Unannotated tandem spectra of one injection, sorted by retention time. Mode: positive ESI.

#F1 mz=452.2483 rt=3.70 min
MAJOR (above 25% of base peak) at m/z 388.188, 395.168, 396.141, 434.268, 435.290.
MINOR (below 25%) at m/z 99.053, 113.115, 123.089, 392.173, 433.374.

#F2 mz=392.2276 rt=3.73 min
MAJOR (above 25% of base peak) at m/z 99.070, 357.173, 374.337, 375.220.
MINOR (below 25%) at m/z 113.065, 115.139, 141.109, 157.075, 329.268, 373.395.

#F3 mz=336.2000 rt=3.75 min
MAJOR (above 25% of base peak) at m/z 318.249, 319.167.
MINOR (below 25%) at m/z 99.128, 115.154, 222.175, 248.156, 276.213, 278.217, 300.268, 301.109.

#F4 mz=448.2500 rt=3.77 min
MAJOR (above 25% of base peak) at m/z 318.216, 413.110, 430.312, 431.218, 448.254.
MINOR (below 25%) at m/z 97.028, 99.085, 123.104, 169.071, 371.221.

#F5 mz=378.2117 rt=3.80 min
MAJOR (above 25% of base peak) at m/z 97.112, 99.100, 101.102, 111.031, 113.074, 115.119, 157.086, 248.108, 360.232, 361.103.

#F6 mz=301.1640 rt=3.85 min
MAJOR (above 25% of base peak) at m/z 240.214, 255.246, 283.159, 284.215.
MINOR (below 25%) at m/z 201.094, 213.107, 241.172, 243.071, 259.218, 273.246.

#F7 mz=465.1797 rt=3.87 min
MAJOR (above 25% of base peak) at m/z 387.221, 409.120, 433.179.
MINOR (below 25%) at m/z 447.337.

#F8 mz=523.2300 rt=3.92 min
MAJOR (above 25% of base peak) at m/z 463.235, 465.215, 504.581, 505.354.
MINOR (below 25%) at m/z 351.184, 393.139, 409.262, 423.283, 435.189, 477.257.

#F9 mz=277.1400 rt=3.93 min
MAJOR (above 25% of base peak) at m/z 149.015, 203.064, 205.019, 259.168.
MINOR (below 25%) at m/z 57.022, 217.211, 221.112, 231.216.

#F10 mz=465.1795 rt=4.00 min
MAJOR (above 25% of base peak) at m/z 387.191, 409.092, 433.135.

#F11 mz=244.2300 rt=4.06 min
MAJOR (above 25% of base peak) at m/z 100.090, 226.254, 227.151.
MINOR (below 25%) at m/z 87.091, 104.108, 167.149.

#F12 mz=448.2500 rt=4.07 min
MAJOR (above 25% of base peak) at m/z 169.088, 318.170, 392.092, 413.262, 430.407, 431.205.
MINOR (below 25%) at m/z 99.024, 109.115, 115.037, 157.050.

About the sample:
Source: Homo sapiens
Instrument: LTQ Velos ETD
Sample: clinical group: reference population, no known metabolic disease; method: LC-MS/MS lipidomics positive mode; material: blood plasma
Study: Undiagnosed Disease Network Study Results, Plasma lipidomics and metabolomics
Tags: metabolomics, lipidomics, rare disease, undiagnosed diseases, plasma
